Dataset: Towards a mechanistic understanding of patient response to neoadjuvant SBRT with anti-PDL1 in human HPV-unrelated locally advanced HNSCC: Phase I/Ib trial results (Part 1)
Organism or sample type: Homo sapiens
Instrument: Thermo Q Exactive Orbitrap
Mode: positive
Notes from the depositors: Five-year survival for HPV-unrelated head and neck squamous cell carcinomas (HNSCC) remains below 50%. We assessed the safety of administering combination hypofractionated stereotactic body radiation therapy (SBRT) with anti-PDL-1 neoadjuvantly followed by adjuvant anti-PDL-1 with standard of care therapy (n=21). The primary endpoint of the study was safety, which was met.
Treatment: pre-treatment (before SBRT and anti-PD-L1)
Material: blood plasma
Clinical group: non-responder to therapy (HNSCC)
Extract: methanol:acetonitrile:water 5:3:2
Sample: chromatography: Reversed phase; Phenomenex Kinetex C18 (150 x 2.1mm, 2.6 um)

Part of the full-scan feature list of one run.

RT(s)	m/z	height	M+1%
37	263.056	1.1e5	-
37	374.964	8.4e4	-
37	181.083	8.0e4	-
37	320.034	7.1e4	-
38	285.988	3.2e5	-
38	286.907	2.8e5	-
38	541.943	2.4e5	-
38	280.092	1.7e5	-
38	166.047	1.4e5	-
38	707.167	9.7e4	-
38	200.068	3.8e5	-
38	308.954	3.7e5	-
38	152.022	3.1e5	-
38	478.843	3.1e5	-
38	241.008	2.9e5	-
38	101.071	2.8e5	-
38	452.961	2.5e5	-
38	145.049	2.4e5	-
38	150.932	2.1e5	-
38	232.017	2.0e5	-
38	306.977	1.5e5	-
38	142.048	1.4e5	-
38	133.061	3.6e5	-
38	271.964	3.5e5	-
38	96.922	3.3e5	-
38	441.074	2.7e5	-
38	298.100	2.5e5	-
38	175.058	2.4e5	-
38	298.052	2.4e5	-
38	284.995	2.2e5	-
38	170.042	1.9e5	-
38	98.513	1.8e5	-
38	320.082	1.4e5	-
38	220.557	1.4e5	-
39	254.823	3.6e5	-
39	306.957	3.6e5	-
39	141.066	3.3e5	-
39	200.044	3.2e5	-
39	157.061	2.8e5	-
39	499.033	2.7e5	-
39	277.089	2.4e5	-
39	139.531	2.0e5	-
39	117.068	2.8e5	-
39	214.051	2.2e5	-
39	154.084	1.7e5	-
39	235.079	1.5e5	-
39	143.081	8.2e4	-
39	119.084	3.3e5	-
39	124.076	3.2e5	-
39	188.128	3.0e5	-
39	175.108	3.0e5	-
39	157.097	2.9e5	-
39	189.073	2.8e5	-
39	69.071	2.7e5	-
39	156.138	2.7e5	-
39	113.035	2.5e5	-
39	80.050	2.5e5	-
39	210.062	2.1e5	-
39	122.097	2.1e5	-
39	173.042	1.9e5	-
39	88.113	1.9e5	-
39	170.033	1.5e5	-
39	181.009	1.5e5	-
39	199.155	1.5e5	-
39	195.024	1.5e5	-
39	330.913	1.3e5	-
39	88.040	1.3e5	-
39	519.138	1.1e5	-
39	449.076	7.1e4	-
40	182.985	3.4e5	-
40	174.014	3.3e5	-
40	132.987	2.7e5	-
40	112.040	2.7e5	-
40	241.154	2.3e5	-
40	85.029	1.9e5	-
40	194.117	1.8e5	-
40	237.034	1.7e5	-
40	249.045	1.6e5	-
40	174.149	1.6e5	-
40	246.090	1.5e5	-
40	141.959	1.4e5	-
40	171.063	1.2e5	-
40	203.175	1.2e5	-
40	99.043	1.1e5	-
40	142.086	1.1e5	-
40	243.027	1.1e5	-
40	134.045	1.0e5	-
40	219.047	9.9e4	-
40	354.077	8.6e4	-
40	154.990	3.2e5	-
40	265.023	3.1e5	-
40	263.014	2.8e5	-
40	162.058	2.8e5	-
40	227.079	2.7e5	-
40	158.003	2.6e5	-
40	97.534	2.6e5	-
40	178.134	2.5e5	-
40	210.050	2.5e5	-
40	209.092	2.4e5	-
40	113.964	2.2e5	-
40	157.083	2.0e5	-
40	100.113	2.0e5	-
40	111.537	1.6e5	-
40	231.084	1.6e5	-
40	158.012	1.6e5	-
40	149.060	1.5e5	-
40	658.740	1.3e5	-
40	89.507	1.0e5	-
40	275.110	8.8e4	-
40	117.055	8.7e4	-
40	145.035	8.5e4	-
40	112.076	7.4e4	-
40	200.907	3.1e5	-
40	380.970	3.0e5	-
40	258.865	2.8e5	-
40	232.154	2.6e5	-
40	239.149	2.2e5	-
40	114.055	2.1e5	-
40	224.885	2.0e5	-
40	172.956	2.0e5	-
40	134.039	2.0e5	-
40	171.076	1.8e5	-
40	181.071	1.8e5	-
40	218.984	1.8e5	-
40	310.999	1.7e5	-
40	260.862	1.6e5	-
40	163.060	1.6e5	-
40	180.087	1.5e5	-
40	370.073	1.4e5	-
40	111.021	1.3e5	-
40	84.058	1.2e5	-
40	202.904	1.1e5	-
40	127.979	9.9e4	-
40	282.844	9.7e4	-
41	614.776	2.1e5	-
41	180.904	2.1e5	-
41	124.938	1.9e5	-
41	183.975	1.8e5	-
41	280.847	1.5e5	-
41	582.207	1.3e5	-
41	382.865	9.5e4	-
41	583.207	8.7e4	-
41	99.081	7.6e4	-
41	657.226	5.9e4	-
41	172.097	4.6e4	-
41	200.201	3.4e4	-
41	261.037	7.8e4	-
41	204.087	3.6e4	-
42	120.966	1.6e5	-
42	173.916	5.4e4	-
42	178.993	5.3e4	-
42	115.958	4.7e4	-
42	156.984	1.4e5	-
42	158.981	5.1e4	-
42	112.051	5.0e4	-
42	171.138	4.9e4	-
42	72.045	4.9e4	-
42	145.105	4.3e4	-
42	185.030	4.3e4	-
42	196.126	3.6e4	-
42	117.091	3.6e4	-
42	198.010	7.0e4	-
42	85.040	3.9e4	-
42	126.066	3.2e4	-
42	212.043	3.0e4	-
43	100.989	9.1e4	-
43	161.006	2.9e4	-
43	172.206	2.9e4	-
43	174.995	2.6e4	-
43	131.010	3.4e5	-
43	251.111	2.2e5	-
43	84.056	1.8e5	-
43	165.031	1.6e5	-
43	201.984	1.4e5	-
43	125.082	6.1e4	-
43	149.071	4.4e4	-
43	222.135	3.5e4	-
43	211.169	3.3e4	-
43	177.958	3.1e4	-
43	133.968	2.9e4	-
43	203.006	2.7e4	-
43	167.081	2.6e4	-
43	199.133	2.5e4	-
43	253.109	2.1e5	-
43	90.092	1.2e5	-
43	111.092	5.1e4	-
44	668.176	3.2e4	-
44	100.022	3.2e4	-
45	593.157	7.4e4	-
45	195.968	3.3e4	-
45	332.119	3.1e4	-
45	297.242	2.8e4	-
45	138.066	2.7e4	-
45	118.050	4.7e4	-
45	150.038	4.4e4	-
45	224.067	4.4e4	-
45	89.072	3.9e4	-
45	114.987	3.9e4	-
45	172.170	3.1e4	-
45	112.062	2.8e4	-
